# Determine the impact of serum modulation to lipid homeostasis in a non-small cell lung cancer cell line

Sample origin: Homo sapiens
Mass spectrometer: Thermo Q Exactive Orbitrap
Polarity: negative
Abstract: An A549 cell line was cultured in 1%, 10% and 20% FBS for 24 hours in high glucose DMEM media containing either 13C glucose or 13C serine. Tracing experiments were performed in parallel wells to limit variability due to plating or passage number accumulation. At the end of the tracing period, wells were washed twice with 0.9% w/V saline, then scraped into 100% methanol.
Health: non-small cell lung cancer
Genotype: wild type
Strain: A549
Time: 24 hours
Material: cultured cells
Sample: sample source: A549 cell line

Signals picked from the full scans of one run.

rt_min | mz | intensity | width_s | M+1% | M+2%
17.55 | 799.627 | 9.6e5 | 17 | 46 | 74
17.55 | 716.528 | 5.1e5 | 15 | 54 | 20
17.56 | 776.551 | 1.6e7 | 18 | 49 | 19
17.56 | 779.560 | 1.4e7 | 15 | 50 | 26
17.56 | 787.587 | 6.7e6 | 16 | 61 | 92
17.56 | 784.577 | 3.9e6 | 17 | - | -
17.56 | 803.640 | 3.7e5 | 17 | 34 | 51
17.57 | 765.524 | 1.2e6 | 6 | 64 | 30
17.58 | 786.307 | 1.2e7 | 12 | 33 | 5
17.58 | 762.514 | 8.0e5 | 6 | 48 | 26
17.58 | 773.551 | 5.0e5 | 7 | 65 | 109
17.58 | 769.533 | 4.7e5 | 10 | - | -
17.58 | 771.544 | 3.3e5 | 6 | 67 | -
17.59 | 773.587 | 6.9e5 | 8 | 46 | 18
17.61 | 820.293 | 4.6e5 | 6 | 40 | -
17.62 | 805.576 | 1.2e7 | 18 | 46 | 23
17.62 | 841.617 | 1.4e6 | 8 | 38 | 42
17.62 | 873.565 | 6.4e5 | 19 | 50 | 22
17.62 | 894.555 | 5.0e5 | 7 | 50 | 24
17.62 | 795.548 | 3.5e5 | 17 | 79 | -
17.62 | 745.554 | 3.0e5 | 16 | 39 | -
17.63 | 826.566 | 8.9e6 | 8 | 51 | 19
17.63 | 829.576 | 5.2e6 | 8 | 49 | -
17.63 | 837.604 | 2.2e6 | 8 | 70 | 90
17.63 | 1099.284 | 1.7e6 | 6 | 98 | 95
17.63 | 791.539 | 1.5e6 | 7 | 54 | 29
17.63 | 836.601 | 1.4e6 | 8 | - | -
17.63 | 788.529 | 1.2e6 | 7 | 51 | 21
17.63 | 834.592 | 1.1e6 | 9 | - | -
17.63 | 833.589 | 9.5e5 | 8 | - | -
17.64 | 835.596 | 1.6e6 | 8 | - | -
17.64 | 832.586 | 8.9e5 | 8 | - | -
17.64 | 897.565 | 3.1e5 | 8 | 47 | 27
17.65 | 223.028 | 8.1e5 | 38 | - | -
17.65 | 863.620 | 4.0e5 | 9 | - | -
17.66 | 772.272 | 4.0e5 | 6 | 36 | -
17.66 | 865.627 | 3.9e5 | 11 | 57 | -
17.67 | 861.614 | 3.3e5 | 9 | 84 | -
17.68 | 855.593 | 4.7e6 | 9 | 47 | 23
17.68 | 864.623 | 3.0e5 | 9 | - | -
17.69 | 720.501 | 8.5e6 | 7 | 47 | 15
17.69 | 731.538 | 9.0e5 | 6 | 40 | 86
17.69 | 788.490 | 4.6e5 | 6 | 47 | -
17.69 | 867.633 | 3.6e5 | 9 | 41 | 48
17.69 | 239.059 | 2.9e5 | 38 | - | -
17.70 | 852.583 | 6.6e6 | 9 | 51 | 20
17.70 | 723.511 | 3.9e6 | 7 | 39 | 16
17.70 | 729.532 | 7.6e5 | 6 | 43 | -
17.70 | 735.552 | 4.5e5 | 7 | 38 | 45
17.70 | 727.525 | 4.4e5 | 6 | 47 | -
17.70 | 920.572 | 3.3e5 | 8 | 61 | 24
17.71 | 800.323 | 1.1e6 | 12 | 35 | 5
17.72 | 688.496 | 1.5e6 | 15 | 39 | 15
17.72 | 749.529 | 1.1e6 | 7 | - | -
17.72 | 878.599 | 7.4e5 | 24 | 59 | -
17.72 | 691.506 | 7.0e5 | 8 | 47 | 25
17.72 | 864.566 | 3.0e5 | 8 | 52 | 36
17.73 | 746.518 | 2.2e6 | 8 | 47 | 17
17.73 | 881.609 | 7.5e5 | 9 | 50 | -
17.73 | 764.550 | 3.8e5 | 7 | 38 | -
17.76 | 802.566 | 1.0e7 | 19 | 49 | 19
17.77 | 817.616 | 1.5e6 | 19 | 37 | 42
17.77 | 810.592 | 1.3e6 | 12 | - | -
17.77 | 809.589 | 1.1e6 | 19 | - | -
17.78 | 813.603 | 2.2e6 | 12 | 61 | 90
17.78 | 811.596 | 1.7e6 | 19 | - | -
17.78 | 812.599 | 1.5e6 | 12 | - | -
17.78 | 808.586 | 1.2e6 | 19 | - | -
17.78 | 870.555 | 5.2e5 | 20 | 58 | -
17.78 | 725.548 | 3.8e5 | 6 | 55 | 77
17.79 | 749.587 | 1.1e7 | 8 | 45 | 13
17.79 | 741.523 | 4.4e6 | 6 | 41 | 21
17.79 | 714.512 | 3.6e6 | 15 | 43 | 16
17.79 | 717.522 | 2.8e6 | 8 | 41 | 19
17.79 | 757.614 | 8.1e5 | 8 | 42 | 99
17.79 | 753.563 | 7.1e5 | 6 | 33 | 38
17.79 | 817.575 | 6.6e5 | 9 | 53 | 15
17.79 | 761.627 | 6.0e5 | 8 | 40 | 66
17.79 | 746.539 | 5.9e5 | 6 | - | -
17.79 | 689.565 | 5.3e5 | 8 | 48 | -
17.79 | 723.541 | 3.3e5 | 6 | - | -
17.79 | 765.640 | 3.3e5 | 8 | 46 | 89
17.79 | 739.556 | 3.0e5 | 8 | - | -
17.80 | 738.513 | 7.2e6 | 6 | 48 | 17
17.80 | 747.543 | 1.0e6 | 6 | 68 | -
17.80 | 745.536 | 6.5e5 | 6 | - | -
17.80 | 755.607 | 6.3e5 | 8 | 48 | -
17.80 | 753.600 | 4.7e5 | 8 | 44 | -
17.80 | 806.501 | 3.5e5 | 6 | 47 | 19
17.81 | 708.501 | 6.0e5 | 6 | 47 | -
17.83 | 885.557 | 2.1e6 | 6 | 49 | 31
17.83 | 888.567 | 2.0e6 | 6 | 48 | 40
17.83 | 753.544 | 1.2e6 | 7 | 42 | 32
17.83 | 765.582 | 5.7e5 | 7 | 38 | 55
17.83 | 759.564 | 5.1e5 | 8 | 74 | -
17.83 | 758.561 | 3.0e5 | 8 | - | -
17.84 | 761.571 | 7.1e5 | 6 | 54 | 101
17.84 | 896.594 | 3.3e5 | 6 | 85 | 106
17.86 | 764.529 | 1.5e7 | 7 | 50 | 19
17.86 | 767.539 | 9.5e6 | 7 | 45 | 23
